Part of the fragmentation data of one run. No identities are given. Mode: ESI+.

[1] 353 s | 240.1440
225.153	37
224.149	25
211.143	5
211.133	9
211.124	4
210.128	100
197.127	5
196.113	15
195.110	4
182.104	5
171.113	5
171.103	4
170.103	6

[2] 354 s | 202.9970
186.004	6
185.020	14
185.013	5
176.017	42
175.034	22
169.040	16
159.056	4
158.016	4
148.022	61
145.058	4
145.049	7
142.053	10
141.045	87
132.051	5
132.042	5
121.016	7
121.008	6
117.057	45
116.059	14
116.050	100
114.038	6
89.040	8

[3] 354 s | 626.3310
626.426	3
626.347	100
625.918	1

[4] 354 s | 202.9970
186.001	5
177.017	4
176.016	33
175.032	17
169.041	20
159.055	4
148.022	64
145.051	10
142.048	8
141.046	95
132.045	9
121.009	8
117.056	46
116.049	100
114.033	7
89.038	13

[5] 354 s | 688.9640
595.459	100

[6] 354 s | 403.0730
331.219	8
331.205	5
237.083	5
230.052	18
229.048	100
208.071	9
207.066	76
171.007	37
149.024	70
114.095	13

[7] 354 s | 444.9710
435.345	10
384.304	10
341.791	14
339.276	9
335.945	11
333.264	14
326.286	13
323.236	26
322.249	22
275.213	10
268.712	12
268.212	10
266.216	11
258.190	10
230.223	11
228.160	22
227.175	25
223.143	12
220.182	9
213.199	10
212.175	14
210.160	10
210.148	10
196.173	22
155.131	19
148.121	10
114.092	100
100.114	13

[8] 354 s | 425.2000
425.205	100
390.735	49
377.195	23
363.894	28
360.057	31
346.053	23
345.243	24
344.220	24
326.031	39
280.233	45
277.170	24
276.148	35
265.231	24
263.133	22
261.118	23
244.126	22
229.045	27
228.161	58
209.170	37
204.069	28
182.155	32
151.055	25
145.144	26
141.117	42
133.068	51
119.086	60
115.024	28
114.091	70

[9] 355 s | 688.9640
689.358	1
689.332	1
689.259	1
688.977	100
688.471	2

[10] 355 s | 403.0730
331.211	7
230.051	9
229.048	100
208.076	4
207.065	88
185.056	4
171.008	23
150.029	5
149.023	64
114.094	5

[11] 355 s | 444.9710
440.370	6
435.340	9
387.787	8
384.300	8
341.128	6
326.283	16
279.114	7
277.236	8
276.733	12
268.220	8
258.953	6
237.138	9
228.161	10
227.176	10
226.191	9
219.159	7
213.196	11
212.177	11
210.160	19
210.146	9
209.173	10
196.173	10
196.163	13
182.154	6
166.121	10
114.092	100
110.058	7
100.117	9

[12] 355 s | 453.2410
447.323	13
437.227	28
435.180	25
390.322	16
387.785	14
387.252	13
371.279	25
361.260	19
359.288	13
349.195	14
327.171	17
326.289	14
323.028	16
320.266	21
302.202	14
266.704	36
261.122	19
252.219	14
249.969	13
240.211	16
227.181	26
226.194	22
221.085	15
144.070	14
133.083	17
114.092	100
100.114	30
99.041	16

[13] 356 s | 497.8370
492.391	12
491.409	7
464.271	7
464.251	14
455.333	9
454.335	7
430.329	8
397.315	7
393.310	6
369.281	6
352.795	7
352.779	6
341.249	22
323.263	7
309.255	6
284.219	6
279.212	10
276.726	9
268.214	25
228.160	33
219.171	6
212.178	6
210.151	6
196.166	6
115.098	6
115.090	8
115.075	9
114.092	100

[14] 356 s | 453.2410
453.246	65
436.254	24
435.999	27
423.271	22
413.164	31
406.774	23
380.277	26
365.158	24
359.295	23
351.255	20
349.185	21
347.205	22
323.150	32
277.109	21
276.724	45
273.202	35
267.207	34
266.137	29
227.184	45
212.180	34
210.149	70
210.112	39
208.193	30
182.153	20
166.122	22
150.039	22
117.062	22
114.092	100

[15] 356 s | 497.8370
492.390	7
492.372	7
491.400	11
464.759	8
464.256	10
440.383	6
359.792	11
359.770	7
359.282	11
352.787	15
342.243	9
341.260	10
341.242	15
326.279	7
322.245	8
303.249	8
302.742	7
296.244	8
268.211	24
245.192	10
245.183	15
228.158	33
212.172	7
210.147	27
196.175	10
132.098	9
114.093	100
111.050	8

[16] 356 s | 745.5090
745.518	100
740.084	1
732.544	1
727.304	1
717.546	1
667.296	1
665.280	1
635.818	1
585.233	1
584.273	1
531.868	1
521.347	1
259.176	1

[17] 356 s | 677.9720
670.486	9
669.968	40
669.474	100
669.003	43
668.978	25
665.742	10
656.347	36
654.457	16
652.180	12
643.783	12
614.440	10
613.954	10
612.931	16
612.435	8
606.960	15
606.461	17
605.942	61
605.446	54
600.317	9
582.635	9
555.904	9
549.409	19
521.366	18
492.381	10
464.852	9
455.337	10
422.757	11
241.166	12

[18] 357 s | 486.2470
469.100	42
457.259	100
454.868	39
440.845	76
436.372	37
401.164	53
390.321	40
382.221	58
367.200	46
333.278	36
322.736	46
321.276	36
307.206	94
303.120	55
297.218	56
274.108	51
271.097	75
268.215	49
268.148	34
260.098	49
226.155	47
222.159	36
196.176	44
196.169	40
196.102	56
166.089	66
114.097	88
111.052	44

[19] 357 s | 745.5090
745.518	100
737.003	1
733.880	1
648.190	1
507.147	1
386.262	1

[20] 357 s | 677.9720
669.990	50
669.486	82
669.457	66
668.980	70
668.944	18
656.356	76
648.857	19
613.462	18
612.941	83
612.435	60
611.950	21
606.480	17
605.945	100
605.443	83
597.962	19
579.199	22
555.908	21
549.913	24
549.896	50
549.400	25
540.413	35
492.362	19
489.314	24
407.686	33
378.096	20
317.200	17
291.204	18
114.094	19

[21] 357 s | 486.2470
469.380	45
456.349	68
442.332	45
425.223	66
416.271	54
415.787	45
405.890	61
404.680	70
404.250	66
396.209	45
387.178	53
383.207	76
360.117	69
353.243	58
347.198	69
345.015	55
298.747	45
296.709	57
293.200	46
284.237	45
268.717	45
261.714	61
235.213	47
210.153	53
182.156	100
155.144	80
131.076	73
81.035	68

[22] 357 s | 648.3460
648.444	1
648.418	1
648.360	100
648.308	1

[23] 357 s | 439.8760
435.345	18
424.219	13
411.274	14
387.191	13
341.247	27
326.284	31
323.236	23
322.251	17
285.238	13
283.907	17
283.248	18
276.725	28
274.219	15
268.719	27
268.226	46
268.211	44
227.178	23
220.187	22
220.079	18
210.151	36
196.171	30
166.116	18
150.027	12
149.023	18
137.035	14
114.102	13
114.093	100
100.115	30

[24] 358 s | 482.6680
466.175	8
443.187	8
438.211	9
437.246	9
436.142	7
383.182	9
382.295	12
379.329	7
358.283	9
343.317	12
333.266	9
326.283	9
324.759	11
323.238	15
322.257	10
283.717	17
268.716	13
268.213	25
263.143	11
228.159	15
223.145	8
213.197	12
210.145	12
209.164	12
196.168	12
182.156	11
114.093	100
97.072	9

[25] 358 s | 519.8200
503.407	86
503.119	42
494.894	70
483.079	47
481.111	38
480.250	75
475.413	70
463.302	42
456.329	91
455.812	100
448.657	55
445.147	63
422.344	43
413.362	58
400.777	44
374.786	42
368.804	49
349.783	42
335.753	45
332.250	60
307.886	43
284.088	51
211.145	40
209.864	67
196.170	47
162.035	56
114.093	97
114.087	51

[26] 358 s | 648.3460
433.784	100

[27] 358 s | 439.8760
435.329	24
422.356	18
380.763	15
343.302	15
340.267	26
339.271	21
326.292	17
323.239	19
322.241	18
276.726	19
268.225	88
268.208	39
266.227	25
266.214	15
220.183	32
210.889	24
210.153	47
210.145	31
209.170	15
206.123	16
196.178	17
196.169	23
155.133	56
140.073	22
114.099	23
114.091	100
100.116	19
100.112	48

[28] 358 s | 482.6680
465.285	6
446.353	9
443.314	7
442.243	8
439.307	7
417.334	7
397.308	6
387.801	7
381.294	18
347.229	7
341.243	10
331.246	7
324.758	12
321.226	8
311.753	8
269.216	7
268.712	7
268.219	34
227.168	6
226.186	8
220.183	10
213.205	8
209.166	6
197.141	8
196.175	6
155.131	11
133.088	11
114.092	100

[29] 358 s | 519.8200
504.789	41
502.825	78
499.160	32
476.212	100
473.365	49
463.116	25
447.320	30
446.804	26
431.098	29
421.108	30
420.929	32
395.306	30
390.309	54
385.054	30
381.303	28
374.786	54
372.266	27
339.281	30
337.217	47
276.752	38
209.017	29
207.142	46
116.072	44
115.099	29
114.093	62
114.086	30

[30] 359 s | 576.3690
567.084	41
560.362	31
556.350	32
548.189	37
525.282	37
515.725	35
512.865	58
499.346	55
499.288	100
492.365	31
484.998	33
483.267	31
469.159	65
449.994	46
439.206	33
421.959	30
415.257	60
397.651	73
379.081	30
375.175	31
358.281	79
357.225	30
203.085	43
188.151	36
112.109	49

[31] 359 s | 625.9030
612.941	49
598.795	46
590.309	63
582.721	47
579.300	43
568.922	63
567.378	74
567.259	47
566.795	53
562.217	43
559.879	49
549.705	49
541.596	43
534.786	100
523.825	43
512.197	55
509.365	55
466.141	62
423.772	59
403.229	80
391.274	43
385.185	50
357.157	79
324.770	47
323.252	70
288.143	87
223.179	50
111.106	43

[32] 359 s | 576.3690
567.405	64
564.730	47
562.293	37
559.275	76
559.188	42
558.355	60
553.913	68
529.702	73
522.846	42
518.378	44
512.864	52
503.317	40
498.220	51
486.093	40
480.331	74
471.338	42
455.340	94
425.334	65
403.970	41
369.076	52
355.078	45
346.226	46
267.717	40
229.047	45
196.170	66
166.126	51
108.054	100

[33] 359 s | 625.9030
617.943	29
609.341	57
608.368	33
592.278	61
580.105	32
571.732	32
569.389	50
568.897	41
567.027	31
561.391	79
548.906	47
541.189	30
519.363	32
505.662	48
478.347	32
462.091	32
442.850	100
440.210	37
435.821	60
396.215	31
381.167	27
346.092	39
281.192	29
213.167	32
184.086	30
184.075	57
183.095	38
86.106	42

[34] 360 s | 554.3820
554.376	16
545.395	22
491.401	26
488.862	19
481.858	33
472.863	19
456.141	17
425.821	21
416.819	21
415.823	19
410.790	18
409.324	20
342.253	17
341.257	26
341.239	17
340.253	21
325.261	16
324.748	23
322.265	15
309.245	20
268.216	20
228.160	51
210.152	17
209.169	30
196.171	17
143.128	19
114.100	53
114.090	100

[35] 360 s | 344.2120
327.177	6
244.028	8
191.037	5
170.116	6
153.111	13
152.115	27
152.107	100
142.129	5
125.095	5
124.113	25
100.114	12

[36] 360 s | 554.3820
554.387	65
545.398	31
509.435	19
482.875	18
482.370	19
481.870	18
472.869	32
416.817	24
409.818	18
409.328	17
368.782	30
361.813	23
358.277	18
341.243	52
333.277	22
324.758	21
323.245	19
323.234	29
322.254	26
268.218	80
245.182	18
228.176	18
228.159	31
227.174	25
210.148	18
115.096	21
114.095	100
114.086	36

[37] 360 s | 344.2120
326.109	4
244.024	8
153.110	7
152.108	100
125.118	4
124.114	32
124.106	8
98.096	6
83.087	5

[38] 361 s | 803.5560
803.561	100
788.806	1
786.430	1
758.189	1
751.383	1
736.083	1
736.051	1
730.032	1
714.874	1
710.912	1
646.306	2
603.691	1
593.662	1
589.331	1
581.267	1
570.258	1
565.387	1
530.821	1
510.382	1
476.144	2
474.574	1
455.160	1
341.123	1
331.176	1
319.098	1
302.105	1
219.072	1
219.065	1

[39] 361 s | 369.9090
338.114	7
326.279	7
309.246	12
288.908	6
239.097	7
230.220	8
227.175	7
227.099	6
226.200	7
221.190	7
213.192	13
210.150	7
209.170	11
206.085	8
196.169	11
194.218	8
189.064	11
155.131	26
135.088	16
126.093	7
115.094	22
114.097	27
114.091	100
111.053	8
100.118	19
100.109	11
96.084	24
79.060	7

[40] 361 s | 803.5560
803.563	100
798.780	1
796.523	1
789.324	1
786.461	1
785.536	1
785.003	1
781.327	1
775.095	1
768.108	1
765.857	1
736.164	1
728.041	1
725.213	1
724.151	1
724.040	2
695.281	1
648.491	1
621.481	1
579.089	1
544.782	1
512.166	2
503.164	1
486.159	1
479.028	1
356.100	1
130.039	1
116.068	1

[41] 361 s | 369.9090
358.280	9
326.288	5
285.148	6
255.089	5
240.161	5
237.132	5
232.060	7
227.180	5
213.204	19
210.148	9
208.196	8
206.106	8
205.163	7
182.152	8
173.029	5
172.150	6
167.137	9
161.103	8
155.127	11
148.121	5
114.092	100
100.113	7
97.071	8
96.093	7
96.086	7
96.080	8
83.086	6
77.044	6

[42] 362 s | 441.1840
360.077	14
358.290	31
339.157	15
301.257	21
268.123	17
267.121	83
267.110	22
253.104	44
230.055	18
227.192	27
226.195	15
213.196	24
212.106	17
211.093	43
210.155	15
210.144	19
209.174	17
209.163	15
197.171	17
197.083	18
197.073	34
196.172	20
189.060	14
171.136	14
162.127	16
130.099	18
121.074	21
114.092	100

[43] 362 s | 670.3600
666.086	17
662.957	53
662.461	100
662.407	15
656.066	19
652.315	17
650.408	17
629.794	19
616.444	19
612.942	18
545.737	32
544.293	15
543.406	14
541.082	15
512.901	16
498.437	13
436.334	12
435.811	13
367.176	15
340.264	16
317.163	17
253.224	15

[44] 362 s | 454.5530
436.332	27
415.217	22
374.223	25
374.168	23
350.118	18
345.239	31
340.049	23
334.071	18
327.286	18
282.131	18
276.745	27
255.201	21
229.128	46
225.121	23
220.175	19
213.115	27
212.167	26
210.153	20
210.143	27
209.166	47
196.175	55
172.949	25
139.077	21
114.093	100
112.115	26
100.115	18
100.110	19
96.089	20

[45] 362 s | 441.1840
424.302	20
396.221	27
361.294	18
355.143	18
342.809	41
326.289	35
268.211	43
267.131	18
267.120	83
253.112	39
253.102	100
231.125	31
230.224	21
228.175	43
212.172	26
211.094	84
210.151	29
210.142	20
209.167	31
197.081	68
196.172	37
171.104	27
167.129	30
155.137	21
114.097	68
114.088	39
110.069	24
100.079	22

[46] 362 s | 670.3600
664.370	12
662.963	18
662.480	100
662.458	22
661.725	14
661.488	13
659.496	12
653.291	12
652.412	32
632.344	15
621.470	10
621.415	11
620.455	10
614.957	11
614.457	17
613.428	18
586.064	13
550.385	13
547.277	13
533.130	11
515.482	34
514.427	18
485.860	16
319.144	11
269.159	11
220.057	12
180.094	12
128.062	14

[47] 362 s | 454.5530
439.396	33
438.264	35
429.357	37
405.779	45
401.194	77
391.242	48
374.223	58
359.417	33
356.123	37
341.262	33
340.265	43
325.099	34
266.225	44
239.180	37
233.995	37
227.173	54
226.194	70
225.168	44
225.159	71
212.191	33
180.133	32
162.126	81
128.117	37
121.105	100
121.070	33
114.098	63
114.090	97
110.089	37

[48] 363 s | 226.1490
210.127	16
180.176	14
131.087	38
131.080	22
124.117	14
121.101	52
119.086	15
111.078	18
110.098	13
108.089	13
107.091	27
107.084	71
100.075	13
97.105	14
96.090	16
95.093	19
95.087	100
93.069	54
91.053	36
86.057	16
83.090	15
83.085	16
81.071	56
81.067	15
79.055	70
77.041	13
69.069	42
67.055	12

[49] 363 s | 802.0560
802.060	100
759.656	1
677.539	1
667.192	1
646.824	1
631.954	1
624.256	1
617.715	1
604.071	1
494.301	1
480.059	1

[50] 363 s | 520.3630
504.314	35
502.170	51
482.234	36
439.370	61
438.351	35
422.342	46
390.979	42
390.311	45
359.281	51
341.242	36
326.281	62
325.260	38
324.756	65
323.228	35
317.179	43
315.199	38
311.759	37
298.201	37
275.213	56
268.712	50
240.090	39
228.178	48
219.159	36
213.199	51
210.155	56
210.141	36
114.096	54
114.089	100

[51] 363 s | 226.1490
210.136	30
156.177	25
131.081	15
124.113	24
121.103	68
121.096	17
121.085	12
119.084	36
110.097	14
107.088	70
105.071	30
100.079	16
97.107	23
97.100	29
97.063	12
95.085	100
93.071	100
91.061	15
91.054	50
83.091	15
83.085	43
83.048	19
81.076	21
81.069	67
79.054	51
77.038	31
69.070	56
67.054	21

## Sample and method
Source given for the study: cover crops
Preparation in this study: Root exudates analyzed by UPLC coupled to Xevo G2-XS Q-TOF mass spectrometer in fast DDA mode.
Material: root exudate
Data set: CoverCrop RootExudates LCMS/MS DDA
Tags: cover crops
Repository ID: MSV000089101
